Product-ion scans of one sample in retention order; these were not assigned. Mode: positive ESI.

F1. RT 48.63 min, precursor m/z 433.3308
98.9843 <100.0%> 149.0233 <48.0%>
208.9530 <12.9%> 210.9499 <15.0%>
363.0240 <5.8%>

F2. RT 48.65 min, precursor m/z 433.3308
85.0931 <32.1%> 99.0520 <15.1%>
127.0558 <65.0%> 141.0497 <70.9%>
148.9522 <17.6%> 210.9839 <4.9%>
275.0175 <98.7%> 289.0596 <100.0%>
293.1144 <29.7%> 307.1814 <26.6%>
318.9419 <4.1%> 320.9147 <29.7%>
321.9673 <4.6%> 322.9411 <29.5%>
343.0228 <4.3%> 345.0034 <10.8%>
370.2690 <4.1%> 415.3708 <16.1%>
416.2355 <4.5%>

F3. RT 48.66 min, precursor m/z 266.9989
99.0925 <4.1%> 109.1168 <7.0%>
123.1244 <14.2%> 169.1307 <16.1%>
207.0980 <11.5%> 209.1400 <18.5%>
211.1074 <29.1%> 221.2557 <12.4%>
225.0965 <6.6%> 231.1913 <15.6%>
239.2396 <5.4%> 248.2081 <7.2%>
249.1725 <100.0%> 250.3088 <7.8%>

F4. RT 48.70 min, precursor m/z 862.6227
95.0848 <6.5%> 105.0504 <5.1%>
114.9927 <5.5%> 120.9664 <22.2%>
126.9162 <6.2%> 139.9340 <5.8%>
143.8489 <5.1%> 184.0736 <83.0%>
200.0242 <6.7%> 207.9978 <100.0%>
260.8555 <6.1%> 266.2600 <5.9%>
380.2742 <6.6%> 655.5637 <26.4%>
656.7797 <6.8%> 663.3571 <6.3%>
677.5421 <16.7%> 775.5320 <12.6%>

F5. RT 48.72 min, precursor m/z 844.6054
184.0733 <17.1%> 198.9743 <11.9%>
252.2685 <12.3%> 264.2688 <100.0%>
282.2794 <11.8%> 341.3052 <16.0%>
502.4971 <4.3%> 504.5140 <5.6%>
520.5087 <8.2%> 627.5341 <15.0%>

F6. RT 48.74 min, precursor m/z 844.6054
264.2800 <13.1%> 502.5335 <14.1%>
520.5659 <14.6%> 627.6252 <100.0%>
659.6774 <4.7%>

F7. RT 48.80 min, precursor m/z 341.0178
97.1199 <26.8%> 99.0664 <7.5%>
109.0550 <25.7%> 111.1009 <12.7%>
123.0905 <22.4%> 125.0938 <8.4%>
137.1137 <10.1%> 139.1313 <6.1%>
151.0928 <8.8%> 153.1145 <10.7%>
177.0738 <7.5%> 179.1418 <6.4%>
193.0332 <8.7%> 209.1856 <7.2%>
211.1263 <7.6%> 235.2238 <9.0%>
247.2915 <6.4%> 249.2232 <12.9%>
263.2194 <17.5%> 265.2923 <6.9%>
267.2433 <60.4%> 280.2538 <19.0%>
281.2809 <45.2%> 282.2305 <6.8%>
283.2050 <6.4%> 285.3172 <69.4%>
295.3182 <27.4%> 296.2172 <14.8%>
299.2556 <19.9%> 305.2784 <15.4%>
309.3097 <10.7%> 322.3061 <28.0%>
323.1902 <100.0%> 324.1512 <7.6%>
324.9626 <89.4%> 326.0238 <54.3%>

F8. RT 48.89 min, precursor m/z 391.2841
113.0643 <34.8%> 148.9723 <100.0%>
166.9816 <21.2%> 261.1106 <21.2%>
279.1046 <94.3%> 373.2635 <6.6%>

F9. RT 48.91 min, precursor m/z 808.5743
184.0035 <100.0%> 184.9942 <18.9%>
185.9791 <7.9%> 623.5306 <14.0%>
667.5863 <5.2%> 790.6482 <6.4%>

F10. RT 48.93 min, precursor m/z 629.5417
270.2934 <6.2%> 341.2915 <51.0%>
342.2908 <100.0%> 343.3019 <59.7%>
345.3523 <9.8%> 372.1573 <4.9%>
373.2542 <5.5%> 374.1845 <4.8%>
611.4935 <7.4%> 612.3571 <5.8%>

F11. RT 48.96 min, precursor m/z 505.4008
125.0500 <5.4%> 221.1547 <12.2%>
235.0923 <6.2%> 253.0160 <4.6%>
281.1324 <21.8%> 282.1126 <14.5%>
283.1238 <35.8%> 287.0058 <6.2%>
332.2560 <5.5%> 361.1932 <5.6%>
373.1336 <12.6%> 389.3124 <6.8%>
392.3107 <5.0%> 401.0518 <12.9%>
404.2961 <5.9%> 415.2174 <9.7%>
416.9749 <40.6%> 417.8556 <4.7%>
424.4116 <12.9%> 430.1805 <10.3%>
431.1817 <17.8%> 442.3080 <5.2%>
445.5063 <14.3%> 447.4672 <23.8%>
448.3997 <5.8%> 459.5400 <21.8%>
460.3312 <87.8%> 461.4218 <11.2%>
463.1987 <4.9%> 470.3996 <8.1%>
475.3557 <12.0%> 477.7884 <8.6%>
487.4601 <100.0%> 488.9394 <75.8%>
490.0815 <10.5%> 497.0114 <32.0%>

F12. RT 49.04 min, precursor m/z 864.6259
184.0586 <20.1%> 355.0258 <27.3%>
429.2189 <5.9%> 445.2109 <5.9%>
503.3132 <7.0%> 522.6228 <11.5%>
540.5604 <5.9%> 563.0662 <43.3%>
564.0886 <6.5%> 568.4741 <15.4%>
577.1866 <19.9%> 579.1741 <8.4%>
580.3446 <5.4%> 591.4801 <6.9%>
603.4493 <10.0%> 620.9854 <5.2%>
623.4746 <9.2%> 651.5322 <5.2%>
653.3478 <6.0%> 665.3984 <6.3%>
679.6726 <100.0%> 766.6448 <11.4%>
777.7045 <7.2%> 779.4907 <64.2%>
783.8881 <13.5%> 785.1626 <10.3%>
801.0626 <27.3%> 801.9279 <17.4%>
804.6467 <12.1%> 805.5569 <14.9%>
806.7034 <41.5%> 808.4332 <5.5%>
819.6995 <12.2%> 832.6487 <15.7%>
846.6348 <58.5%> 847.7819 <10.5%>

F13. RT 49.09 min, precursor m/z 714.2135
267.0116 <4.7%> 355.0247 <100.0%>
371.0517 <78.4%> 429.0714 <7.8%>
573.4811 <74.0%> 696.1218 <4.2%>

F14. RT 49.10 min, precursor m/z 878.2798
138.0920 <4.5%> 146.9548 <4.2%>
146.9816 <8.2%> 149.0457 <6.8%>
184.0730 <100.0%> 223.0664 <6.1%>
240.1104 <4.6%> 243.0600 <6.3%>
260.8163 <5.1%> 282.1367 <5.8%>
285.0125 <6.3%> 299.0606 <9.0%>
305.9805 <34.2%> 319.7166 <4.8%>
355.0705 <37.8%> 358.3632 <5.5%>
359.0271 <10.0%> 450.8309 <5.0%>
485.9424 <4.7%> 591.3378 <4.6%>
598.2180 <5.4%> 695.5068 <13.4%>
791.4512 <14.6%>

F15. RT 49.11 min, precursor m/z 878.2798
266.9819 <7.8%> 281.0168 <20.3%>
297.0864 <5.2%> 341.0020 <13.5%>
355.0646 <100.0%> 371.0758 <27.3%>
429.1264 <25.0%> 445.1051 <27.5%>
503.1056 <26.3%> 519.1180 <8.1%>
577.1539 <11.1%> 815.1212 <47.4%>
819.6615 <6.6%> 860.5938 <4.5%>

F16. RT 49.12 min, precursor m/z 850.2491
120.9660 <20.5%> 121.0305 <4.7%>
161.1496 <5.3%> 166.9703 <5.0%>
168.9161 <5.1%> 184.0729 <100.0%>
205.9300 <4.7%> 222.0135 <91.7%>
223.0160 <12.5%> 224.0154 <5.9%>
285.0034 <6.4%> 295.0406 <5.1%>
299.0594 <7.0%> 319.9129 <4.9%>
329.3893 <5.5%> 355.0701 <12.6%>
431.3211 <5.3%> 500.4905 <5.2%>
537.7631 <6.5%> 546.7684 <5.9%>
650.5131 <8.9%> 651.5201 <8.6%>
698.4972 <4.3%> 782.9686 <5.7%>

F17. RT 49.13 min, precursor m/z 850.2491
221.9160 <5.9%> 280.9496 <11.9%>
340.9893 <5.9%> 355.0190 <55.8%>
371.0161 <19.1%> 429.0529 <14.5%>
445.0635 <16.1%> 503.0686 <17.7%>
519.1682 <6.2%> 577.0338 <12.3%>
748.4333 <4.5%> 815.1064 <100.0%>
831.6891 <6.2%> 832.6626 <6.6%>

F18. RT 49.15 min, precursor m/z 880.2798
223.1516 <8.5%> 267.0004 <27.9%>
281.1166 <34.7%> 282.1110 <9.7%>
283.0746 <20.1%> 297.1370 <6.0%>
298.1100 <5.7%> 340.9949 <11.6%>
342.0649 <7.4%> 342.9958 <9.0%>
355.1054 <100.0%> 356.0693 <56.7%>
357.0436 <82.3%> 371.2584 <25.2%>
372.1741 <13.3%> 373.1488 <20.0%>
429.1881 <23.9%> 430.1361 <11.1%>
431.0600 <31.3%> 445.1780 <31.6%>
446.2415 <12.7%> 447.1808 <26.2%>
503.1349 <24.0%> 504.2130 <15.2%>
505.1615 <29.5%> 519.1473 <7.7%>
520.2286 <5.1%> 521.3114 <15.6%>
578.0586 <7.5%> 579.2146 <16.0%>
595.2460 <5.0%> 793.4661 <13.2%>
816.6117 <39.6%> 817.2965 <81.9%>
861.6970 <8.0%> 862.7097 <6.4%>

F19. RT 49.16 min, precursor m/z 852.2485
267.0269 <5.3%> 281.0528 <8.1%>
355.0905 <31.4%> 356.0622 <18.4%>
357.0629 <24.5%> 371.0649 <9.6%>
373.1776 <9.1%> 429.1415 <5.2%>
430.2500 <4.8%> 431.1776 <9.7%>
445.0183 <7.0%> 447.1794 <14.2%>
503.2542 <5.7%> 504.2588 <5.9%>
505.1535 <9.4%> 521.3026 <4.6%>
578.2357 <5.4%> 579.1565 <10.2%>
793.5706 <4.7%> 816.1184 <16.7%>
817.1637 <100.0%>

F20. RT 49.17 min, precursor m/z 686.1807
149.0448 <4.6%> 184.0729 <4.2%>
223.0633 <61.7%> 225.0427 <24.4%>
266.9984 <4.2%> 281.0510 <47.1%>
285.0095 <26.3%> 297.0824 <6.2%>
299.0616 <57.9%> 341.0179 <9.4%>
355.0696 <100.0%> 359.0282 <15.4%>
429.0881 <15.9%>

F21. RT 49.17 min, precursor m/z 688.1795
149.0443 <6.7%> 154.1421 <4.1%>
184.0750 <6.3%> 223.0633 <100.0%>
224.0639 <19.8%> 225.0465 <39.7%>
226.0452 <9.3%> 227.0376 <13.4%>
266.9982 <10.1%> 281.0512 <57.5%>
282.0519 <23.9%> 283.0484 <32.7%>
285.0096 <31.2%> 286.0101 <8.7%>
287.0056 <16.7%> 299.0615 <65.8%>
300.0615 <25.6%> 301.0591 <40.6%>
341.0174 <9.5%> 343.0173 <12.3%>
355.0696 <91.6%> 356.0707 <53.4%>
357.0677 <99.2%> 359.0273 <14.7%>
361.0256 <13.8%> 363.4344 <4.1%>
429.0874 <10.0%> 430.0902 <4.8%>
431.0879 <15.8%> 655.0502 <4.2%>
659.0720 <4.0%>

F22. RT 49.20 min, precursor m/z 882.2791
266.9113 <13.1%> 281.0823 <11.2%>
282.0323 <9.4%> 283.0939 <26.4%>
299.1180 <14.2%> 342.0826 <7.0%>
355.0162 <36.0%> 355.9671 <50.4%>
357.0908 <86.8%> 357.9860 <27.3%>
359.0918 <19.4%> 371.1402 <14.9%>
371.9492 <11.9%> 373.1356 <26.4%>
374.1007 <14.7%> 375.1359 <7.5%>
391.1617 <7.4%> 428.8633 <7.1%>
431.1555 <18.3%> 432.1119 <12.3%>
433.1101 <8.1%> 446.0982 <6.5%>
447.0314 <31.3%> 448.1370 <12.9%>
449.1511 <10.8%> 504.2834 <8.9%>
505.0949 <20.9%> 507.0781 <16.9%>
521.2162 <10.5%> 579.2592 <10.4%>
581.1982 <7.5%> 683.6041 <6.4%>
794.6215 <9.5%> 817.4396 <7.4%>
818.4652 <14.6%> 819.2174 <100.0%>

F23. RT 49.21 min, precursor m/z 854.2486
281.1096 <6.2%> 282.1385 <4.1%>
283.0863 <5.9%> 355.0801 <15.8%>
356.1288 <11.2%> 357.0844 <29.9%>
358.1378 <11.2%> 359.1979 <9.7%>
371.1459 <4.4%> 373.1788 <8.3%>
374.1125 <4.3%> 430.1049 <5.3%>
431.1635 <5.3%> 432.3029 <4.6%>
446.2413 <5.7%> 447.1068 <10.5%>
448.2170 <5.0%> 505.1703 <9.7%>
506.2373 <4.1%> 507.1600 <5.2%>
521.2532 <4.2%> 579.3046 <7.3%>
580.2625 <6.1%> 581.2053 <6.1%>
817.0874 <4.6%> 818.3751 <17.7%>
819.2185 <100.0%>

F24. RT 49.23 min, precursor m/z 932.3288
269.0878 <4.9%> 287.0032 <51.7%>
288.1164 <5.1%> 565.2783 <4.1%>
566.3787 <6.6%> 626.8855 <5.6%>
627.6954 <100.0%> 647.2867 <5.2%>
648.6107 <5.2%> 655.1403 <6.9%>
668.6450 <5.5%> 676.0223 <4.4%>
719.5277 <5.3%> 741.5654 <4.1%>
745.4722 <6.3%> 747.6165 <5.9%>
760.9194 <6.7%> 778.9175 <8.2%>
834.6134 <4.5%> 844.6160 <5.4%>
845.5278 <5.2%> 868.1381 <4.2%>
872.5695 <6.4%> 873.8918 <9.8%>
876.5580 <5.4%> 896.3375 <4.9%>
914.7159 <37.2%> 916.0721 <5.0%>

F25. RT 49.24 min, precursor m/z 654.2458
184.0456 <5.3%> 185.1326 <5.3%>
189.2031 <4.6%> 201.1577 <9.3%>
223.0717 <7.1%> 227.1089 <4.6%>
283.2483 <4.2%> 313.3279 <6.4%>
341.3206 <11.8%> 342.2477 <9.1%>
355.0541 <28.4%> 367.4230 <14.8%>
368.3145 <4.5%> 369.2684 <12.4%>
370.2544 <4.2%> 371.0674 <100.0%>
429.1414 <4.9%> 445.1551 <36.1%>
469.4524 <4.6%> 519.1448 <7.0%>
521.2105 <8.7%> 549.3231 <5.1%>
551.5009 <4.3%> 573.6120 <7.9%>
590.6319 <9.0%> 591.5542 <26.4%>
594.4470 <4.0%> 596.6123 <5.1%>
607.7142 <5.0%> 608.6350 <7.4%>
609.5737 <13.8%> 635.5653 <11.8%>
636.5689 <24.6%> 637.4326 <7.8%>
638.1478 <6.6%>

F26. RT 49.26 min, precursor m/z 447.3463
99.0676 <15.0%> 141.0391 <67.1%>
149.0336 <6.0%> 289.0290 <100.0%>
307.1199 <32.3%> 431.0401 <12.6%>

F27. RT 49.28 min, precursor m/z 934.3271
287.0740 <30.7%> 335.3439 <13.7%>
349.1155 <8.8%> 359.2402 <22.6%>
385.3185 <10.8%> 401.2423 <8.6%>
419.4476 <11.2%> 520.3462 <13.5%>
527.1696 <7.6%> 545.4402 <12.2%>
553.9105 <9.6%> 557.5024 <9.4%>
580.3705 <21.5%> 602.3206 <10.9%>
629.6005 <100.0%> 630.3640 <16.2%>
658.4236 <10.7%> 672.9061 <19.3%>
674.7472 <80.2%> 687.7480 <10.5%>
699.6711 <10.8%> 756.5626 <17.5%>
779.6466 <18.2%> 805.4819 <9.2%>
831.4800 <9.7%> 840.6074 <8.4%>
846.5165 <9.3%> 849.6991 <16.1%>
857.6022 <17.9%> 860.5271 <12.0%>
871.8945 <13.9%> 876.2266 <14.2%>
889.4585 <12.0%> 898.9918 <26.4%>
916.0946 <74.4%> 916.9515 <16.1%>

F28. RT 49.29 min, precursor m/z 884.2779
258.0453 <15.0%> 269.0341 <10.7%>
281.1010 <10.1%> 283.0912 <18.3%>
284.1201 <16.9%> 285.1667 <13.8%>
343.1401 <20.1%> 344.1819 <9.9%>
355.0149 <21.8%> 356.2209 <17.4%>
357.0685 <61.0%> 358.0856 <43.3%>
359.1353 <55.5%> 360.1390 <15.6%>
372.2119 <9.3%> 373.1127 <24.6%>
374.0603 <14.6%> 375.2235 <17.6%>
431.1219 <9.8%> 432.1468 <12.2%>
433.1447 <21.1%> 447.1885 <18.5%>
448.1467 <15.0%> 449.1047 <21.1%>
505.2212 <10.6%> 507.2125 <19.8%>
509.1700 <9.0%> 580.1741 <10.7%>
581.0912 <17.2%> 583.1529 <15.8%>
627.6000 <20.7%> 797.6173 <16.7%>
802.4786 <11.2%> 819.9744 <10.7%>
821.1628 <100.0%> 866.6776 <14.8%>

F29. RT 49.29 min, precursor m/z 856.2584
95.0229 <7.9%> 95.1341 <39.1%>
184.0731 <100.0%>

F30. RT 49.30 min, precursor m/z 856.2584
184.0018 <100.0%> 769.5549 <46.4%>
821.0826 <63.9%>

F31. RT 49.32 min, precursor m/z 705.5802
184.0389 <100.0%> 185.0371 <30.0%>
186.0403 <12.0%> 687.6005 <17.1%>

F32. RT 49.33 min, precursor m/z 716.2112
128.0118 <5.5%> 155.0098 <11.0%>
177.0815 <6.4%> 179.8855 <6.9%>
184.0730 <100.0%> 199.8405 <5.6%>
223.0676 <7.0%> 227.0200 <6.4%>
341.3033 <7.6%> 355.0686 <14.9%>
356.0672 <10.4%> 357.0676 <21.2%>
405.2239 <8.0%> 514.1491 <8.6%>
669.5606 <5.8%> 708.1407 <6.1%>

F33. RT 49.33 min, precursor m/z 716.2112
183.9164 <17.4%> 222.9935 <5.3%>
281.0499 <8.4%> 297.1403 <6.5%>
355.0366 <90.8%> 355.9938 <54.2%>
357.0263 <100.0%> 371.0428 <84.8%>
372.0552 <43.8%> 373.0437 <75.5%>
373.7312 <6.0%> 374.8069 <5.0%>
393.1371 <4.3%> 429.0352 <23.1%>
430.1864 <7.1%> 431.0467 <14.8%>
445.1563 <14.0%> 447.0223 <7.9%>
449.1302 <4.5%> 547.5690 <4.8%>
574.5290 <6.9%> 575.4935 <19.8%>
609.4337 <4.6%> 657.4686 <15.0%>
667.1982 <18.1%> 681.2239 <9.9%>
686.4053 <5.2%> 697.9413 <11.8%>
698.6417 <12.2%>

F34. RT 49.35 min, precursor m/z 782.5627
184.0087 <100.0%> 184.9917 <13.3%>
641.5160 <11.0%>

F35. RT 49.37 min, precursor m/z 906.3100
184.0452 <5.9%> 280.9828 <11.5%>
340.9782 <6.6%> 355.0067 <30.4%>
429.0896 <44.3%> 503.1228 <8.0%>
601.3414 <9.7%> 606.4138 <13.3%>
627.5277 <100.0%> 628.5406 <5.3%>
635.5710 <5.6%> 645.5261 <14.0%>
646.5040 <7.5%> 650.9891 <6.8%>
653.3073 <5.3%> 725.0028 <5.4%>
725.6041 <11.1%> 726.8013 <7.6%>
741.0044 <6.5%> 775.5681 <6.8%>
783.6483 <5.2%> 797.8416 <5.6%>
808.0516 <6.7%> 817.9119 <12.4%>
818.6079 <5.1%> 819.5034 <5.6%>
825.8134 <6.5%> 843.7166 <9.5%>
845.8582 <21.9%> 846.7019 <11.8%>
847.6935 <5.4%> 848.7155 <30.0%>
870.5424 <10.9%> 888.0452 <41.7%>
888.8063 <55.0%> 889.7617 <16.6%>

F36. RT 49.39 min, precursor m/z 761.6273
183.9716 <100.0%> 184.9894 <18.9%>
505.3506 <5.1%> 506.1764 <4.9%>
576.4762 <8.0%> 578.5499 <4.6%>
620.3500 <31.7%> 621.4862 <4.2%>
702.4877 <4.6%> 718.5161 <15.6%>
743.5398 <15.8%>

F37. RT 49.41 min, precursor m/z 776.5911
183.9745 <75.8%> 355.0486 <6.3%>
370.8897 <5.8%> 385.2997 <8.4%>
391.3236 <4.6%> 392.2971 <20.2%>
445.1662 <5.9%> 497.4281 <4.4%>
502.6899 <4.2%> 503.3451 <7.2%>
584.5585 <4.2%> 591.5188 <35.9%>
593.6667 <8.2%> 635.6417 <50.4%>
650.5583 <10.1%> 652.5935 <7.1%>
653.6302 <4.1%> 678.6451 <4.3%>
713.6293 <4.6%> 716.6182 <5.7%>
717.5306 <21.8%> 718.5883 <100.0%>
727.1052 <6.2%> 731.6171 <8.9%>
732.6385 <8.8%> 733.4996 <8.6%>
740.7079 <12.2%> 741.3939 <11.0%>
758.4639 <76.2%> 759.4980 <12.5%>

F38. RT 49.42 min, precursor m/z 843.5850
184.0733 <100.0%> 185.0771 <14.9%>
186.0780 <9.6%> 193.0373 <25.0%>
198.9752 <4.4%> 221.0683 <20.5%>

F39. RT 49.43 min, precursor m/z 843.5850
183.9558 <22.2%> 185.0564 <5.9%>
193.0522 <4.1%> 221.0486 <8.9%>
454.3875 <5.3%> 455.3155 <12.9%>
458.2706 <5.4%> 547.3124 <5.2%>
573.4044 <8.5%> 583.5403 <23.0%>
599.3644 <7.5%> 603.3051 <4.8%>
628.6213 <12.7%> 644.5569 <5.5%>
651.6348 <49.1%> 656.8375 <6.8%>
658.0142 <10.5%> 658.7132 <47.2%>
702.4890 <7.2%> 725.4021 <12.4%>
741.5654 <6.5%> 742.5826 <4.5%>
783.4027 <19.7%> 784.4498 <26.7%>
785.7000 <11.3%> 793.6472 <4.6%>
807.6058 <9.4%> 811.6255 <16.5%>
813.7445 <4.7%> 825.0022 <10.1%>
825.6678 <100.0%> 826.7119 <12.7%>

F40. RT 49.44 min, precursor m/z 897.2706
268.0173 <10.9%> 281.1258 <6.5%>
283.0869 <4.8%> 340.9296 <6.1%>
355.1033 <6.6%> 371.0460 <6.3%>
375.2682 <5.2%> 419.1807 <6.7%>
429.0982 <6.2%> 431.2117 <13.8%>
541.4118 <5.5%> 612.0056 <6.6%>
614.6246 <4.9%> 637.5485 <14.7%>
653.6723 <100.0%> 654.4758 <14.0%>
667.9160 <7.0%> 679.6906 <5.4%>
711.7076 <12.0%> 712.7273 <25.0%>
725.7153 <8.3%> 730.6049 <6.0%>
794.7019 <5.1%> 799.7362 <5.3%>
810.3325 <6.0%> 815.9377 <7.2%>
836.9025 <8.8%> 837.7604 <29.0%>
838.6091 <12.3%> 839.4382 <5.5%>
843.7106 <7.9%> 861.7499 <10.5%>
865.5841 <8.8%> 878.8408 <28.1%>
879.6901 <61.6%> 880.9708 <9.3%>

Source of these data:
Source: Mus musculus
Acquired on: LTQ Orbitrap Velos Pro
Time: 4 days
Material: lung
Method: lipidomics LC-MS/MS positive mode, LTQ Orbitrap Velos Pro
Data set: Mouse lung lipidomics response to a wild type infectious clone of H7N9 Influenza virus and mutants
